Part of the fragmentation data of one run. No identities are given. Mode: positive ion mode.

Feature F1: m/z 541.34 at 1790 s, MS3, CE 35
#,mz,height
1,523.311,100
2,513.365,27
3,505.277,13
4,428.239,8
5,470.242,7
6,495.302,6
7,452.197,6
8,496.279,6
9,345.241,5
10,412.278,5
11,394.166,4

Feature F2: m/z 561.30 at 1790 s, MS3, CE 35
#,mz,height
1,543.376,100
2,525.382,12
3,542.160,11
4,533.169,9

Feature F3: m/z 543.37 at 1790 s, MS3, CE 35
#,mz,height
1,525.272,100
2,515.286,29
3,359.280,8
4,453.333,6
5,472.261,6
6,507.074,6
7,497.247,6
8,424.294,6
9,414.035,5
10,469.479,5
11,441.927,5
12,523.372,4
13,412.315,4

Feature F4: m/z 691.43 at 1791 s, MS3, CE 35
#,mz,height
1,673.406,100
2,527.297,97
3,545.366,73
4,444.343,55
5,674.369,29
6,429.321,16
7,656.511,15
8,358.238,15
9,528.290,14
10,457.136,12
11,398.856,12
12,376.308,11
13,316.224,9
14,509.440,8

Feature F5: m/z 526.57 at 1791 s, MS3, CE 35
#,mz,height
1,517.853,100
2,379.376,40
3,509.396,18
4,361.418,11
5,508.790,11
6,380.155,7
7,513.055,6
8,504.514,5
9,340.034,4

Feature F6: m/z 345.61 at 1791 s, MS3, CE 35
#,mz,height
1,334.170,100
2,328.677,44
3,330.560,21
4,325.060,18
5,296.916,15
6,320.011,13
7,291.225,11
8,337.333,8
9,339.220,7
10,172.904,6
11,339.932,6
12,302.659,5
13,308.609,5
14,336.115,5

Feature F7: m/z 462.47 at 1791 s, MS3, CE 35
#,mz,height
1,453.440,100
2,448.556,12
3,444.515,6
4,406.905,6
5,440.366,6
6,439.516,5

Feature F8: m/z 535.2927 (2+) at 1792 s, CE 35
#,mz,height
1,691.384,100
2,379.279,64
3,526.372,40
4,527.015,33
5,692.517,29
6,822.558,20
7,923.612,19
8,517.791,16
9,361.352,14
10,828.528,12
11,380.466,11
12,694.482,11
13,823.566,10
14,462.364,8

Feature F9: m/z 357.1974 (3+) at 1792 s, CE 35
#,mz,height
1,345.612,100
2,462.411,16
3,339.910,12
4,337.255,6
5,453.445,4

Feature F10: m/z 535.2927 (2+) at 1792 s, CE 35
#,mz,height
1,691.427,100
2,526.677,78
3,379.290,72
4,692.411,36
5,923.587,26
6,518.034,23
7,822.563,18
8,361.388,15
9,380.351,15
10,527.517,14
11,828.526,13
12,823.487,13
13,623.502,11
14,924.537,11

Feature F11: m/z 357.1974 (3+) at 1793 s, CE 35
#,mz,height
1,345.674,100
2,462.511,11
3,340.035,11
4,351.259,7
5,337.142,4

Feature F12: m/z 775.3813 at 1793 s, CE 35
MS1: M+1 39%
#,mz,height
1,561.286,100
2,543.263,85
3,560.322,54
4,542.295,45
5,541.325,24
6,559.309,22
7,759.489,17
8,525.390,16
9,563.362,12
10,533.412,9
11,524.333,8
12,523.262,7
13,562.329,7
14,658.426,5

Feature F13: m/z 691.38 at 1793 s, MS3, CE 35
#,mz,height
1,673.390,100
2,527.321,83
3,444.303,57
4,545.376,48
5,674.558,35
6,656.504,24
7,429.284,20
8,426.199,14
9,447.359,11
10,316.226,8
11,358.276,8
12,333.192,8
13,457.200,6
14,528.306,6

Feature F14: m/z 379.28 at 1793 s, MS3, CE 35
#,mz,height
1,361.364,100
2,221.111,35
3,362.286,18
4,351.341,11
5,251.154,9
6,224.220,7

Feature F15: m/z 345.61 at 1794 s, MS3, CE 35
#,mz,height
1,334.189,100
2,328.790,37
3,302.625,17
4,330.483,17
5,296.905,16
6,320.219,12
7,325.040,9
8,339.845,6
9,291.277,6
10,337.267,6
11,287.697,4
12,172.996,4
13,336.268,4

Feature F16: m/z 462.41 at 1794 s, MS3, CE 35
#,mz,height
1,453.540,100
2,444.596,18
3,426.663,6
4,448.519,6
5,397.444,5

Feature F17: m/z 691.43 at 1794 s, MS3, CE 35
#,mz,height
1,673.428,100
2,444.277,58
3,527.378,58
4,545.260,51
5,656.430,11
6,429.222,10
7,528.451,10
8,447.234,9
9,358.226,9
10,347.455,8
11,426.186,8
12,248.090,7
13,510.252,7
14,416.319,6

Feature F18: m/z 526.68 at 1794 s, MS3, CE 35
#,mz,height
1,518.041,100
2,379.317,41
3,509.180,31
4,429.188,10
5,361.343,10
6,453.543,7
7,251.126,6
8,467.808,6
9,430.191,6
10,509.949,5
11,462.603,5
12,519.097,5
13,316.157,4
14,380.529,4

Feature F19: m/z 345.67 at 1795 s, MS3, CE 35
#,mz,height
1,334.246,100
2,328.793,41
3,296.979,15
4,320.017,12
5,302.802,11
6,330.774,11
7,337.413,10
8,325.112,8
9,339.780,5

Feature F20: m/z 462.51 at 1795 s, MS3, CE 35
#,mz,height
1,453.937,100
2,453.269,99
3,444.601,40
4,448.591,24
5,379.243,9
6,439.498,8
7,407.081,8
8,398.406,7
9,245.214,5
10,383.290,5
11,251.083,5
12,341.892,5
13,164.978,4

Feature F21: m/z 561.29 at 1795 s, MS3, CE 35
#,mz,height
1,542.297,100
2,543.342,61
3,524.090,12
4,525.377,6
5,532.384,6

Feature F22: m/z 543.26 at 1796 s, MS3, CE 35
#,mz,height
1,525.311,100
2,524.223,19
3,515.444,17
4,508.221,10
5,507.366,10
6,514.601,9
7,359.205,9
8,523.319,8
9,497.272,8
10,492.894,7
11,338.907,7
12,479.507,6
13,526.062,6
14,480.349,6

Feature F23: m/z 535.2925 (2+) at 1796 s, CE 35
#,mz,height
1,691.452,100
2,379.326,65
3,526.596,64
4,692.525,25
5,923.596,20
6,822.480,20
7,517.798,14
8,361.370,13
9,924.635,13
10,694.504,11
11,623.512,11
12,380.335,10
13,823.691,9
14,248.235,8

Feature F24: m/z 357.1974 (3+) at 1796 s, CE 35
#,mz,height
1,345.590,100
2,462.483,14
3,340.024,10
4,337.139,5

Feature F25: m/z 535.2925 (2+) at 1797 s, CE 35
#,mz,height
1,691.459,100
2,526.618,67
3,379.304,65
4,692.437,32
5,923.565,21
6,518.089,18
7,822.485,18
8,361.278,15
9,380.419,12
10,924.580,12
11,823.587,11
12,828.471,10
13,694.560,10
14,527.440,9

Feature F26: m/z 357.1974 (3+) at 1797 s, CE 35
#,mz,height
1,345.699,100
2,462.475,12
3,340.030,11
4,351.283,5
5,337.189,5

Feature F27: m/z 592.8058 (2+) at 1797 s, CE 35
#,mz,height
1,494.370,100
2,691.432,95
3,584.172,55
4,575.668,22
5,692.426,21
6,937.547,19
7,1038.526,15
8,495.372,14
9,738.418,12
10,809.469,11
11,1039.737,11
12,828.408,9
13,511.093,9
14,938.584,9

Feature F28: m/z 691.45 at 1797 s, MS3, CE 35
#,mz,height
1,673.442,100
2,527.329,67
3,545.240,59
4,444.278,52
5,674.467,26
6,429.293,21
7,316.167,12
8,656.481,10
9,447.243,9
10,358.381,9
11,426.504,8
12,655.648,7
13,457.154,7
14,563.352,6

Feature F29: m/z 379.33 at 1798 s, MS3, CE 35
#,mz,height
1,361.347,100
2,362.352,36
3,221.179,29
4,251.156,9
5,224.168,9
6,343.403,7
7,242.221,6
8,351.368,5

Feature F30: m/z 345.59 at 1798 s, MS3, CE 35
#,mz,height
1,334.308,100
2,328.673,43
3,330.478,24
4,296.866,19
5,320.161,12
6,291.144,12
7,302.601,12
8,337.289,9
9,324.634,6
10,340.120,5

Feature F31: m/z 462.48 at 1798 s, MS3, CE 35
#,mz,height
1,453.438,100
2,440.206,10
3,444.763,10
4,448.646,9
5,411.773,9
6,379.438,7
7,440.964,6
8,431.925,5

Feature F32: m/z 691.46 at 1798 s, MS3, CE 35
#,mz,height
1,673.390,100
2,527.300,91
3,545.340,53
4,444.227,44
5,674.336,18
6,429.220,15
7,447.275,12
8,358.208,10
9,412.245,10
10,528.302,10
11,655.404,8
12,245.029,8
13,656.347,7
14,457.261,7

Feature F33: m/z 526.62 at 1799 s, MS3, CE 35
#,mz,height
1,517.833,100
2,379.249,47
3,509.490,45
4,361.474,19
5,518.444,19
6,462.463,17
7,508.879,12
8,444.903,10
9,512.466,9
10,362.368,8
11,340.193,8
12,495.924,8
13,380.208,8
14,453.277,7

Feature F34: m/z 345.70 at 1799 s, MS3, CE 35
#,mz,height
1,334.300,100
2,328.708,39
3,330.841,24
4,297.056,15
5,320.040,13
6,291.390,13
7,329.355,9
8,302.777,7
9,325.207,6
10,337.370,5
11,339.995,5
12,336.501,4

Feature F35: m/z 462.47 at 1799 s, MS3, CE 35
#,mz,height
1,453.634,100
2,440.320,14
3,454.440,14
4,448.340,13
5,439.642,12
6,444.399,8
7,445.260,7
8,246.153,4

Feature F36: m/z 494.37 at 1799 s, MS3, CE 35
#,mz,height
1,476.345,100
2,477.318,35
3,466.288,21
4,363.340,17
5,407.481,15
6,381.349,13
7,339.315,10
8,379.393,8
9,251.185,5
10,448.968,4
11,357.306,4

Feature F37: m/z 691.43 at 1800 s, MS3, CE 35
#,mz,height
1,673.491,100
2,527.269,87
3,545.354,63
4,444.231,46
5,674.482,32
6,447.296,16
7,655.509,12
8,429.323,12
9,398.965,12
10,359.217,11
11,217.098,9
12,656.498,8
13,500.270,7
14,245.100,7

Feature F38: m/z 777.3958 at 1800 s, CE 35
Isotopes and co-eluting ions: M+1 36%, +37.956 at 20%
#,mz,height
1,759.339,100
2,587.315,64
3,569.204,59
4,658.294,49
5,640.360,45
6,560.284,38
7,542.305,32
8,559.266,21
9,551.244,19
10,622.293,18
11,541.354,17
12,741.482,9
13,543.298,8
14,561.352,8

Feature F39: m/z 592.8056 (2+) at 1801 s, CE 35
#,mz,height
1,691.378,100
2,494.391,91
3,584.165,64
4,692.528,23
5,937.586,22
6,495.442,19
7,575.296,18
8,1038.626,18
9,738.523,13
10,809.599,10
11,520.083,10
12,828.471,9
13,1039.729,8
14,575.974,8

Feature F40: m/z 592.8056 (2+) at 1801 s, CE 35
#,mz,height
1,494.374,100
2,691.405,82
3,584.523,46
4,692.451,28
5,495.354,23
6,583.887,21
7,1038.619,18
8,937.584,15
9,575.460,11
10,809.461,11
11,738.430,10
12,938.558,10
13,519.855,8
14,810.529,8

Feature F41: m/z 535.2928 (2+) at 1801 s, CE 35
#,mz,height
1,691.411,100
2,379.309,68
3,526.603,68
4,692.451,35
5,822.506,20
6,923.577,19
7,527.438,16
8,361.299,14
9,380.358,13
10,517.711,12
11,828.574,10
12,924.600,9
13,462.453,9
14,623.506,8

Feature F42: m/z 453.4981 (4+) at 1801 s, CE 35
#,mz,height
1,560.982,100
2,555.369,60
3,532.556,54
4,424.069,53
5,554.733,47
6,437.344,42
7,531.313,39
8,640.688,35
9,441.922,32
10,438.329,31
11,493.639,30
12,537.259,27
13,697.172,23
14,499.732,21

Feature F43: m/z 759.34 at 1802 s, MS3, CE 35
#,mz,height
1,569.271,100
2,551.298,52
3,587.359,42
4,470.217,26
5,741.391,24
6,640.345,16
7,452.209,13
8,622.373,11
9,524.192,10
10,488.073,8
11,440.284,8
12,421.926,7
13,533.923,7
14,235.171,6

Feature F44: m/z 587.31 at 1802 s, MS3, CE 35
#,mz,height
1,569.368,100
2,551.321,29
3,559.441,5
4,568.733,5
5,470.292,5

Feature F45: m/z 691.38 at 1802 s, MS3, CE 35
#,mz,height
1,527.398,100
2,673.394,99
3,545.396,62
4,444.291,57
5,674.399,24
6,447.416,15
7,429.197,13
8,656.288,11
9,528.371,8
10,245.115,7
11,248.143,6
12,358.154,6
13,457.176,6
14,341.222,6

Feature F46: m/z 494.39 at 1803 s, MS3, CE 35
#,mz,height
1,476.375,100
2,477.441,27
3,466.437,26
4,381.309,15
5,339.393,11
6,363.346,11
7,379.362,9
8,407.240,9
9,459.492,4

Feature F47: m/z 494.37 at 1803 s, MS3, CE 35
#,mz,height
1,476.345,100
2,477.403,21
3,466.377,18
4,407.458,14
5,381.353,13
6,363.317,12
7,339.317,8
8,433.249,8
9,379.366,5
10,357.404,4

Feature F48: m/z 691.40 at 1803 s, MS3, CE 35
#,mz,height
1,673.397,100
2,527.302,87
3,545.279,58
4,444.305,57
5,674.469,28
6,358.310,14
7,429.324,13
8,528.386,12
9,244.997,10
10,447.452,9
11,517.196,8
12,457.279,8
13,655.491,8
14,376.305,8

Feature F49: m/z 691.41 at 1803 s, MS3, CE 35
#,mz,height
1,673.461,100
2,545.436,80
3,527.361,53
4,656.396,32
5,444.067,25
6,456.924,21
7,245.315,15
8,416.503,13
9,429.257,13
10,528.400,9
11,674.467,9
12,403.469,7
13,430.239,7
14,283.313,7

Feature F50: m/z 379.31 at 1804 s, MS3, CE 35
#,mz,height
1,361.309,100
2,362.357,28
3,221.209,26
4,351.354,14
5,251.234,12
6,242.202,10
7,343.307,6

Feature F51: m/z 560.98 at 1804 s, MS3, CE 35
#,mz,height
1,499.567,100
2,540.404,6
3,460.421,4

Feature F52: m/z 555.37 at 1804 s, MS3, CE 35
#,mz,height
1,493.514,100
2,540.191,92
3,478.935,80
4,494.337,14
5,459.816,11
6,479.780,11
7,445.146,10
8,541.092,5
9,427.945,4

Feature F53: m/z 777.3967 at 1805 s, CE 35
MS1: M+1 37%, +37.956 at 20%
#,mz,height
1,759.409,100
2,569.321,83
3,587.365,81
4,658.287,54
5,640.310,43
6,551.241,26
7,622.328,19
8,560.346,18
9,542.302,14
10,559.315,11
11,541.302,10
12,758.779,10
13,488.281,9
14,741.393,8

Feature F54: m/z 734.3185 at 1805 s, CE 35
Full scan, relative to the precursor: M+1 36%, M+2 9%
#,mz,height
1,588.351,100
2,570.253,72
3,457.110,17
4,552.316,16
5,475.304,16
6,358.285,12
7,716.357,12
8,560.372,11
9,504.314,8
10,346.248,6
11,441.165,6
12,698.482,5
13,534.337,5

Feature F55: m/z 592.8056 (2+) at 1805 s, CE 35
#,mz,height
1,494.366,100
2,691.418,99
3,584.193,84
4,692.445,24
5,575.487,23
6,937.568,21
7,495.297,20
8,1038.594,18
9,828.576,14
10,520.024,12
11,809.481,12
12,1039.665,11
13,938.629,9
14,673.406,9

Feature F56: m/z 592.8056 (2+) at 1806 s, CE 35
#,mz,height
1,494.413,100
2,691.433,89
3,584.242,74
4,692.418,32
5,495.343,26
6,937.596,21
7,1038.629,18
8,1039.596,11
9,809.493,11
10,938.609,10
11,575.217,10
12,585.099,10
13,576.053,10
14,738.527,10

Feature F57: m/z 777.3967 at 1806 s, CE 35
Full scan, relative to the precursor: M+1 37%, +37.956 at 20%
#,mz,height
1,759.377,100
2,587.269,80
3,569.291,65
4,658.306,52
5,640.321,40
6,760.409,32
7,551.259,19
8,570.332,18
9,588.312,15
10,622.369,15
11,659.391,11
12,641.308,9
13,552.236,6
14,470.168,6

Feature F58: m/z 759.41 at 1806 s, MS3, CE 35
#,mz,height
1,569.248,100
2,551.275,59
3,587.415,40
4,470.213,19
5,741.315,19
6,723.365,17
7,640.381,15
8,399.249,12
9,658.289,11
10,488.328,9
11,422.101,9
12,622.175,9
13,559.487,8
14,452.096,8

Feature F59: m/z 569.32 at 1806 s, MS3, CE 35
#,mz,height
1,551.210,100
2,399.145,13
3,534.154,12
4,552.180,11
5,470.308,10
6,541.073,9
7,452.187,7
8,440.410,7
9,422.070,6
10,353.169,6
11,523.143,6
12,381.239,4
13,541.681,4

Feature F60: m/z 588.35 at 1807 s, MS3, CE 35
#,mz,height
1,570.363,100
2,552.309,33
3,358.286,20
4,346.119,20
5,457.281,8
6,534.253,7
7,441.145,6
8,437.218,6
9,328.163,5
10,560.270,5
11,542.190,4

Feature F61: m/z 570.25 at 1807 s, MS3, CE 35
#,mz,height
1,552.265,100
2,457.232,28
3,534.269,16
4,358.208,12
5,439.258,12
6,441.225,9
7,328.077,9
8,326.320,8
9,542.254,8
10,346.050,7
11,524.578,6
12,245.068,6
13,437.209,6

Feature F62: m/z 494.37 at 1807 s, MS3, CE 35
#,mz,height
1,476.334,100
2,477.401,28
3,466.401,23
4,381.273,17
5,339.275,15
6,379.340,15
7,407.440,12
8,363.316,10
9,433.311,5

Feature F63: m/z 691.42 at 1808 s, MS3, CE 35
#,mz,height
1,673.440,100
2,527.288,67
3,545.378,63
4,444.297,37
5,429.158,25
6,447.289,15
7,674.499,12
8,656.521,11
9,412.584,11
10,358.481,11
11,316.231,10
12,638.397,9
13,245.122,9
14,426.497,9

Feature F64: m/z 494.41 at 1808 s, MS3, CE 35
#,mz,height
1,476.400,100
2,477.413,28
3,381.298,20
4,363.278,19
5,466.470,19
6,339.331,12
7,407.339,10
8,379.391,8
9,459.286,5
10,251.174,4

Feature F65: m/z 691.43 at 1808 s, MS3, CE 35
#,mz,height
1,527.330,100
2,673.476,83
3,545.415,50
4,444.257,44
5,429.174,19
6,674.346,15
7,656.397,14
8,316.216,10
9,641.273,10
10,457.046,10
11,426.200,9
12,528.535,8
13,245.158,7
14,283.402,7

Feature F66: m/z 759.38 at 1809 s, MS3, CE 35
#,mz,height
1,569.342,100
2,551.326,60
3,470.114,22
4,741.347,20
5,723.272,17
6,587.288,16
7,640.212,16
8,405.201,13
9,399.449,13
10,559.432,11
11,622.471,11
12,534.206,10
13,609.470,9
14,452.203,8

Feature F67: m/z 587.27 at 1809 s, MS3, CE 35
#,mz,height
1,569.217,100
2,551.204,29
3,470.136,8
4,559.413,5
5,488.173,4

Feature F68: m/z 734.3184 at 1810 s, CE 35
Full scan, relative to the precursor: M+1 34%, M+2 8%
#,mz,height
1,588.247,100
2,570.237,61
3,475.270,15
4,457.214,14
5,552.263,14
6,716.332,12
7,358.129,11
8,560.331,10
9,504.303,6
10,698.390,6
11,346.170,6

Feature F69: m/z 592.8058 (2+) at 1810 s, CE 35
#,mz,height
1,494.366,100
2,691.391,94
3,584.243,75
4,692.455,34
5,937.715,24
6,495.374,23
7,1038.544,18
8,576.038,18
9,575.277,15
10,519.977,13
11,938.694,12
12,1039.601,12
13,809.520,11
14,585.120,11

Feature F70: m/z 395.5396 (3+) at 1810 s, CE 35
#,mz,height
1,383.946,100
2,519.865,10
3,378.112,6
4,489.299,5
5,510.916,5
6,337.266,4
7,469.293,4

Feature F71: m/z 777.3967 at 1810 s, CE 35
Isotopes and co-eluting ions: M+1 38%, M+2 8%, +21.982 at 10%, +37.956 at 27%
#,mz,height
1,759.346,100
2,587.433,69
3,569.263,65
4,658.246,43
5,640.289,37
6,551.262,20
7,560.337,17
8,622.315,16
9,542.299,15
10,559.311,12
11,541.300,8
12,470.291,7
13,561.351,5
14,586.814,5

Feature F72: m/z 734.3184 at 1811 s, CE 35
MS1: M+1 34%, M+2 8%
#,mz,height
1,588.296,100
2,570.235,62
3,589.251,40
4,571.269,27
5,475.185,16
6,457.101,15
7,552.277,13
8,716.362,11
9,358.139,10
10,560.371,10
11,717.321,9
12,504.270,8
13,553.230,6
14,346.185,5

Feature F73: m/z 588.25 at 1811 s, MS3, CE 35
#,mz,height
1,570.277,100
2,552.342,23
3,346.328,18
4,358.234,16
5,441.112,7
6,457.310,7
7,437.289,6
8,534.337,6
9,560.359,5
10,326.333,5
11,542.166,5
12,328.152,4

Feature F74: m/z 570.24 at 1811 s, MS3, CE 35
#,mz,height
1,552.258,100
2,358.198,34
3,534.259,29
4,542.330,21
5,457.205,18
6,525.317,8
7,524.275,8
8,441.298,7
9,326.250,7
10,439.173,6
11,423.166,6
12,437.340,4

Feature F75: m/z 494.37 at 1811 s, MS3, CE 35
#,mz,height
1,476.371,100
2,477.418,33
3,466.335,26
4,381.378,18
5,363.250,15
6,407.357,14
7,339.325,13
8,379.326,7
9,433.345,5
10,458.375,4

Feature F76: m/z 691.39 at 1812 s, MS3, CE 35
#,mz,height
1,673.399,100
2,527.357,72
3,545.391,37
4,444.289,32
5,429.423,16
6,674.466,14
7,316.129,11
8,656.328,9
9,376.370,9
10,426.237,9
11,501.452,6
12,447.211,5
13,412.402,5
14,333.266,5

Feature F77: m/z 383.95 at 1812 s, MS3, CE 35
#,mz,height
1,335.255,100
2,328.720,99
3,368.916,92
4,372.275,75
5,320.039,60
6,341.051,52
7,345.626,44
8,374.434,43
9,325.954,29
10,339.864,28
11,363.082,21
12,346.617,17
13,372.973,16
14,375.045,12

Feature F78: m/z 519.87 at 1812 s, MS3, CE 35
#,mz,height
1,511.007,100
2,505.970,15
3,502.245,7
4,502.913,6
5,462.365,6
6,494.362,5
7,476.583,4

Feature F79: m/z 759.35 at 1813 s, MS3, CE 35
#,mz,height
1,569.328,100
2,551.183,45
3,587.208,28
4,440.317,15
5,488.304,12
6,470.513,9
7,741.467,9
8,724.420,9
9,669.104,8
10,697.661,8
11,541.544,8
12,706.334,7
13,622.376,6
14,445.354,6

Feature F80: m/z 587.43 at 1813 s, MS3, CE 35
#,mz,height
1,569.338,100
2,551.305,37
3,440.171,6
4,470.145,5

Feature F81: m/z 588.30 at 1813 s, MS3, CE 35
#,mz,height
1,570.198,100
2,552.263,31
3,346.237,19
4,358.261,15
5,457.162,8
6,455.247,6
7,344.427,5

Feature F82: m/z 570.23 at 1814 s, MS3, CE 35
#,mz,height
1,552.309,100
2,534.184,25
3,358.080,24
4,542.166,16
5,457.260,13
6,423.317,11
7,441.319,10
8,326.025,7
9,225.365,7
10,433.329,6
11,222.882,5
12,340.156,5
13,438.372,4
14,280.296,4

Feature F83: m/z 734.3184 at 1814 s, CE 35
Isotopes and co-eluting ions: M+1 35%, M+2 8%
#,mz,height
1,588.270,100
2,570.301,64
3,457.098,17
4,552.262,15
5,475.294,12
6,716.381,12
7,358.242,12
8,560.366,10
9,504.317,8
10,346.198,7
11,534.298,5
12,698.347,4
13,441.181,4
14,699.323,4

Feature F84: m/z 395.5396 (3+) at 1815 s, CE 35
#,mz,height
1,383.945,100
2,519.967,11
3,378.103,6
4,510.980,6
5,346.707,5
6,489.313,4
7,469.403,4

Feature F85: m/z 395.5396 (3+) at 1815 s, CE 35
#,mz,height
1,384.043,100
2,519.853,11
3,378.270,5
4,511.126,5
5,520.457,5
6,489.321,4
7,469.307,4
8,337.304,4

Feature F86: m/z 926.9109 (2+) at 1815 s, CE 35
#,mz,height
1,1081.045,100
2,1808.626,89
3,1143.306,69
4,1399.532,67
5,657.399,54
6,1775.156,49
7,865.742,48
8,1703.543,48
9,1825.962,46
10,1836.209,44
11,1799.470,44
12,1842.646,41
13,1358.411,39
14,950.353,39

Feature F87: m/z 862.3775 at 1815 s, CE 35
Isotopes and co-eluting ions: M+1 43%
#,mz,height
1,844.501,100
2,699.336,50
3,698.355,49
4,716.352,47
5,586.339,41
6,585.651,21
7,603.225,17
8,457.336,12
9,681.234,12
10,845.431,9
11,358.298,7
12,680.334,7
13,827.393,6
14,588.219,6

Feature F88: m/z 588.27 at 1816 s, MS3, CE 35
#,mz,height
1,570.339,100
2,552.235,30
3,358.165,25
4,346.347,24
5,534.424,18
6,457.134,12
7,437.124,10
8,326.141,10
9,455.328,8
10,560.306,7
11,328.233,7
12,344.221,5
13,242.998,4

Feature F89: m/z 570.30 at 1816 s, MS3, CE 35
#,mz,height
1,552.306,100
2,457.319,22
3,358.114,22
4,534.198,12
5,441.442,11
6,439.174,11
7,346.149,10
8,456.695,10
9,326.177,9
10,524.308,9
11,328.092,9
12,542.331,8
13,525.390,8
14,340.382,7

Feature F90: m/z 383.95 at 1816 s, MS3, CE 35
#,mz,height
1,328.740,100
2,320.256,57
3,335.277,54
4,345.672,48
5,368.982,44
6,341.146,41
7,372.477,33
8,374.415,25
9,340.053,24
10,325.915,19
11,363.123,19
12,346.515,17
13,172.845,12
14,239.466,9

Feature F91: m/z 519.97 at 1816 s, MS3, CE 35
#,mz,height
1,510.961,100
2,505.964,23
3,502.341,22
4,511.652,11
5,488.292,6
6,476.466,6
7,497.547,6
8,235.510,6
9,455.909,5
10,469.306,4

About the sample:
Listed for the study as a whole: food metagenome, blank sample
Instrument: LTQ-FT (Thermo Fisher Scientific)
Sample: organism: food metagenome; food: Yogurt
Project: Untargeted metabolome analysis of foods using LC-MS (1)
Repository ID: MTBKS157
